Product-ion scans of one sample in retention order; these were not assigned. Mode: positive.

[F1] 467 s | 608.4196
strong (>30%): 608.4193
weak (<5%): 104.9581 158.9387 172.9534 176.0411 184.8670 186.9733 214.9488 228.9638 237.1283 254.9639 266.9628 323.1566 605.4207 606.3953

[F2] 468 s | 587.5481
strong (>30%): 519.2595 587.5478
medium (5-30%): 520.2607 585.4469
weak (<5%): 90.9408 104.9602 123.0845 172.9561 186.9721 418.2440 521.2621 585.5193

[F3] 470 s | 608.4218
strong (>30%): 608.4205
medium (5-30%): 186.9730
weak (<5%): 90.9394 104.9594 158.9364 172.9547 176.0416 184.8646 228.9638 240.9496 254.9645 268.9844 323.1438 605.4266 605.5309

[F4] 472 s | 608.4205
strong (>30%): 608.4218
weak (<5%): 90.9405 104.9590 123.0082 156.9697 166.9842 172.9548 175.0107 176.0407 184.8664 186.9754 228.9656 240.9483 254.9625 319.2023 323.1525 605.2931 605.4171

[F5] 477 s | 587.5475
strong (>30%): 519.2569 587.5471
medium (5-30%): 104.9594 520.2607 585.4451
weak (<5%): 172.9551 175.0091 176.0380 186.9716 240.9511 485.3532 515.4597 521.2651 585.5217

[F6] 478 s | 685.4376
strong (>30%): 685.4371
weak (<5%): 104.9575 519.2591

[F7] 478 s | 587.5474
strong (>30%): 519.2589 587.5481
medium (5-30%): 520.2621 585.4474
weak (<5%): 104.9595 123.0096 176.0383 176.9938 184.8666 186.9735 228.9626 521.2696 585.5261

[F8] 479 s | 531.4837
strong (>30%): 531.4846
medium (5-30%): 90.9427 104.9585 123.0857 176.0434 186.9719 392.3445 458.3958
weak (<5%): 81.0333 156.9624 166.9818 176.9894 184.8653 184.9570 229.1390 245.0916 301.1620 315.1731

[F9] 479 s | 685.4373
strong (>30%): 685.4366
weak (<5%): 172.9580 519.2569

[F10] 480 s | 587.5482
strong (>30%): 519.2580 587.5460
medium (5-30%): 520.2612 585.4468 585.5283
weak (<5%): 104.9592 172.9557 176.0431 176.9913 186.9734 293.1220 485.3560 521.2703

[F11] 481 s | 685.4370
strong (>30%): 685.4371
weak (<5%): 519.2569

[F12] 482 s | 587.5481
strong (>30%): 519.2602 587.5477
medium (5-30%): 104.9591 520.2628 585.4425
weak (<5%): 123.0095 176.0405 186.9733 215.0058 485.3527 497.2762 521.2615 585.5294

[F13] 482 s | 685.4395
strong (>30%): 685.4389
weak (<5%): 104.9604 519.2628

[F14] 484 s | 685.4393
strong (>30%): 685.4392
weak (<5%): 519.2590

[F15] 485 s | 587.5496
strong (>30%): 519.2606 585.4485 587.5499
medium (5-30%): 104.9607 172.9554 520.2605 585.5312
weak (<5%): 128.9232 184.8645 186.9730 505.3243 521.2654 529.4033 530.3939

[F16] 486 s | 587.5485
strong (>30%): 519.2579 587.5496
medium (5-30%): 104.9594 520.2590 585.4476
weak (<5%): 64.9368 123.0854 172.9553 176.0416 186.9735 254.9655 286.9741 521.2658 584.4396 585.5291

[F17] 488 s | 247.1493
strong (>30%): 124.0571
medium (5-30%): 83.0241 107.0270 148.0588 165.0887
weak (<5%): 125.0635

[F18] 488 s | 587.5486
strong (>30%): 519.2596 587.5478
medium (5-30%): 520.2637 585.4468
weak (<5%): 90.9405 104.9585 172.9550 186.9725 514.4601 521.2717 529.3854 531.3928 584.2723 584.4511 585.5242

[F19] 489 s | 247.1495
strong (>30%): 124.0561
medium (5-30%): 107.0264 148.0588 165.0883
weak (<5%): 125.0619

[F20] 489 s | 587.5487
strong (>30%): 519.2587 587.5479
medium (5-30%): 520.2648 521.2636 585.4518
weak (<5%): 90.9412 104.9584 158.9382 172.9547 176.0425 186.9704 240.9481 268.9826 437.1938 529.3859 585.5288

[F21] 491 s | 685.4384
strong (>30%): 685.4381

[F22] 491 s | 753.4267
strong (>30%): 685.4372 686.4418
medium (5-30%): 88.0761 687.4445

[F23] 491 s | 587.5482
strong (>30%): 519.2584 587.5485
medium (5-30%): 104.9604 172.9546 186.9714 520.2625 585.5239
weak (<5%): 132.9591 158.9368 521.2659 585.4445

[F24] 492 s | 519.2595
strong (>30%): 519.2571
medium (5-30%): 104.9589 123.0844
weak (<5%): 90.9428 162.9704 176.0428 184.8649 186.9713 444.3904 446.3882 517.2654 517.3773 517.4722

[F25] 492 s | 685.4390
strong (>30%): 685.4388

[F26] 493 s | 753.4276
strong (>30%): 685.4378 686.4412
medium (5-30%): 88.0761 687.4440

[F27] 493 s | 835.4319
strong (>30%): 685.4380 686.4442
medium (5-30%): 687.4450

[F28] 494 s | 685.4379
strong (>30%): 685.4373

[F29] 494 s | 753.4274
strong (>30%): 685.4368 686.4406
medium (5-30%): 88.0760 687.4457

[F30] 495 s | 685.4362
strong (>30%): 685.4361

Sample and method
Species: Paenibacillus
Acquired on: impact HD
Time: 48 h
Material: bacterial culture extract
Medium: BHI
Title: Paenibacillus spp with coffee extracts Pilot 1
